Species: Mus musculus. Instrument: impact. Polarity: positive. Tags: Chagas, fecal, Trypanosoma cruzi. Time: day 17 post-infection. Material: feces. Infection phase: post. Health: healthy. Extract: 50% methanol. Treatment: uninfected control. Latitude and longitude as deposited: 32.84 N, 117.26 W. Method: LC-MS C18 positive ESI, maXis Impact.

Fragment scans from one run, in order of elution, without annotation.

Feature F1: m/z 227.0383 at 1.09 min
data <- data.frame(mz = c(70.0710, 128.0547, 146.0645, 156.9814, 174.9905, 183.0505, 184.9754, 192.0523, 202.0210, 220.0325),
  intensity = c(44, 32, 100, 14, 30, 16, 19, 22, 20, 35))

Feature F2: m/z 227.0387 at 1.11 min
data <- data.frame(mz = c(70.0720, 128.0548, 146.0652, 163.0630, 174.9893, 183.0462, 184.9735, 192.0551, 202.0234, 220.0339),
  intensity = c(32, 38, 100, 13, 29, 13, 16, 17, 21, 34))

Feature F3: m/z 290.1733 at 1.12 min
data <- data.frame(mz = c(86.1025, 107.0544, 143.1234, 175.1256, 185.9899, 204.0018, 205.0040, 222.0116, 223.0143, 240.0216),
  intensity = c(18, 7, 12, 7, 8, 84, 7, 100, 10, 40))

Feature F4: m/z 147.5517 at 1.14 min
data <- data.frame(mz = c(91.0591, 95.0534, 103.0601, 105.0487, 107.0543, 117.0623, 118.0682, 128.0539, 129.0529, 130.0427),
  intensity = c(43, 8, 17, 12, 17, 28, 12, 100, 31, 8))

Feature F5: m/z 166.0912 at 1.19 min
data <- data.frame(mz = c(77.0451, 84.9659, 91.0600, 93.0751, 103.0599, 105.0500, 116.0551, 117.0624, 120.0859, 128.0545),
  intensity = c(5, 10, 10, 6, 71, 13, 6, 12, 100, 8))

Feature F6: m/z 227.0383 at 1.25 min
data <- data.frame(mz = c(70.0719, 128.0540, 146.0648, 174.9878, 183.0524, 184.0113, 184.9741, 192.0537, 202.0230, 220.0322),
  intensity = c(19, 34, 100, 21, 16, 12, 19, 25, 25, 41))

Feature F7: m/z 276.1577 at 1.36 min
data <- data.frame(mz = c(86.1027, 91.0616, 116.0756, 119.0551, 136.0797, 198.9333, 216.9436, 234.9550, 235.9554, 252.9661),
  intensity = c(8, 15, 12, 9, 50, 19, 19, 100, 10, 15))

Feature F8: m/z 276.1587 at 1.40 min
data <- data.frame(mz = c(91.0598, 116.0749, 119.0542, 136.0810, 198.9367, 216.9464, 234.9547, 235.9545, 236.9498, 252.9651),
  intensity = c(12, 15, 10, 46, 14, 17, 100, 10, 6, 24))

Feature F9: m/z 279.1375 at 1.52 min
data <- data.frame(mz = c(70.0713, 91.0604, 100.0807, 116.0758, 118.0917, 119.0540, 123.0840, 136.0806, 137.0833, 235.9543),
  intensity = c(9, 13, 4, 31, 4, 21, 5, 100, 6, 4))

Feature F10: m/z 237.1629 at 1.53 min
data <- data.frame(mz = c(84.0853, 107.0548, 130.0916, 132.0881, 169.9369, 198.9349, 203.9432, 216.9441, 220.1346, 234.9550),
  intensity = c(9, 72, 9, 9, 10, 16, 13, 20, 16, 100))

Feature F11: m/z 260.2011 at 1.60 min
data <- data.frame(mz = c(84.0863, 86.1016, 128.1106, 198.9360, 212.9246, 216.9436, 230.9325, 234.9549, 244.9431, 252.9627),
  intensity = c(12, 22, 13, 17, 12, 14, 11, 100, 10, 17))

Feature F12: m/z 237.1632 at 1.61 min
data <- data.frame(mz = c(84.0870, 107.0550, 120.0854, 148.1161, 169.9355, 198.9369, 201.9279, 216.9458, 220.1376, 234.9556),
  intensity = c(12, 32, 46, 9, 10, 17, 8, 24, 10, 100))

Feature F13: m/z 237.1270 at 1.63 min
data <- data.frame(mz = c(103.0590, 107.0547, 120.0860, 130.0676, 166.0909, 169.9359, 198.9320, 203.9441, 216.9459, 234.9549),
  intensity = c(7, 27, 79, 7, 8, 9, 13, 8, 14, 100))

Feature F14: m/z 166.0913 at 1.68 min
data <- data.frame(mz = c(84.9662, 85.9680, 102.9763, 103.0601, 120.0857, 120.9850, 133.9844, 142.9894, 145.0230, 163.0377),
  intensity = c(100, 6, 20, 38, 39, 11, 16, 19, 6, 7))

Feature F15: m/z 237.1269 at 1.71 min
data <- data.frame(mz = c(103.0583, 107.0557, 110.0761, 120.0859, 121.0898, 166.0903, 185.9301, 198.9325, 216.9472, 234.9554),
  intensity = c(7, 11, 7, 85, 7, 8, 9, 14, 24, 100))

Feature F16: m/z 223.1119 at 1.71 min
data <- data.frame(mz = c(103.0602, 107.0632, 108.0741, 120.0861, 174.9893, 176.9845, 179.0046, 184.9716, 185.0863, 186.0938),
  intensity = c(14, 7, 22, 100, 12, 10, 6, 8, 29, 30))

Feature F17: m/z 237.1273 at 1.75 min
data <- data.frame(mz = c(107.0537, 120.0857, 121.0701, 132.0854, 166.0922, 168.9273, 183.9181, 198.9349, 216.9451, 234.9555),
  intensity = c(13, 100, 9, 11, 9, 9, 8, 22, 23, 90))

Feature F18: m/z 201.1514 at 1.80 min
data <- data.frame(mz = c(115.0597, 117.0623, 118.0699, 130.0708, 132.0855, 142.0700, 143.0786, 144.0854, 146.0653, 176.9846),
  intensity = c(27, 24, 100, 26, 33, 22, 56, 39, 72, 39))

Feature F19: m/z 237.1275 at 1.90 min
data <- data.frame(mz = c(103.0612, 120.0863, 121.0698, 132.0857, 149.0654, 183.9186, 198.9348, 203.9413, 216.9466, 234.9540),
  intensity = c(9, 75, 19, 16, 10, 9, 21, 13, 27, 100))

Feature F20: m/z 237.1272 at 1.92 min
data <- data.frame(mz = c(84.0882, 107.0545, 120.0862, 132.0865, 149.0639, 168.9292, 198.9325, 203.9437, 216.9455, 234.9548),
  intensity = c(13, 12, 52, 14, 11, 14, 26, 14, 30, 100))

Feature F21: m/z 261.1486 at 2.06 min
data <- data.frame(mz = c(84.0506, 86.1024, 102.0602, 130.0551, 132.0868, 132.1078, 142.0540, 198.1154, 234.9552, 244.1235),
  intensity = c(100, 71, 8, 28, 8, 26, 14, 26, 12, 9))

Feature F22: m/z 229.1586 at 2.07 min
data <- data.frame(mz = c(69.0789, 70.0716, 72.0876, 86.1026, 116.0757, 117.0809, 120.0869, 155.1265, 156.9812, 158.0915),
  intensity = c(7, 22, 6, 62, 100, 5, 5, 5, 8, 7))

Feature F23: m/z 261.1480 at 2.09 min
data <- data.frame(mz = c(84.0502, 86.1024, 130.0559, 132.0843, 132.1067, 142.0531, 152.1124, 198.1173, 234.9563, 244.1194),
  intensity = c(100, 84, 27, 21, 33, 25, 9, 44, 18, 10))

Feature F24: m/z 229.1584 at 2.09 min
data <- data.frame(mz = c(70.0722, 86.1021, 110.0750, 116.0757, 117.0775, 134.9441, 156.9783, 158.0869, 175.9942, 194.9160),
  intensity = c(26, 74, 5, 100, 8, 7, 6, 7, 5, 6))

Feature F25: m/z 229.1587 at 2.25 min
data <- data.frame(mz = c(69.0784, 70.0721, 84.0872, 86.1022, 87.1039, 110.0763, 116.0759, 117.0796, 130.0696, 174.9880),
  intensity = c(3, 26, 4, 59, 3, 3, 100, 4, 3, 3))

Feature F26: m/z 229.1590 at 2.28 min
data <- data.frame(mz = c(69.0757, 70.0718, 72.0874, 84.0868, 86.1025, 110.0747, 116.0759, 117.0788, 129.1062, 130.0697),
  intensity = c(4, 30, 6, 3, 64, 3, 100, 4, 3, 3))

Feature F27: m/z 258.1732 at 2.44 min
data <- data.frame(mz = c(70.0715, 84.0505, 86.1021, 138.0968, 158.0972, 175.1235, 182.1328, 183.1168, 200.1418, 234.9556),
  intensity = c(25, 52, 60, 62, 34, 67, 33, 100, 27, 45))

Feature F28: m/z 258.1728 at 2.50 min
data <- data.frame(mz = c(72.0873, 84.0503, 86.1028, 116.0763, 138.0961, 155.1230, 158.0974, 175.1236, 182.1339, 183.1175),
  intensity = c(27, 53, 77, 37, 60, 27, 36, 48, 38, 100))

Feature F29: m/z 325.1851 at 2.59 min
data <- data.frame(mz = c(84.0875, 86.1027, 110.0758, 120.0849, 123.0974, 137.0645, 155.1219, 162.0591, 213.1281, 282.1865),
  intensity = c(24, 21, 48, 41, 45, 100, 21, 25, 21, 38))

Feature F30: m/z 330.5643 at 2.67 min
data <- data.frame(mz = c(162.0599, 163.0626, 202.0223, 210.0474, 220.0323, 238.0424, 246.0112, 256.0526, 264.0221, 282.0322),
  intensity = c(100, 10, 9, 8, 10, 13, 8, 12, 19, 35))
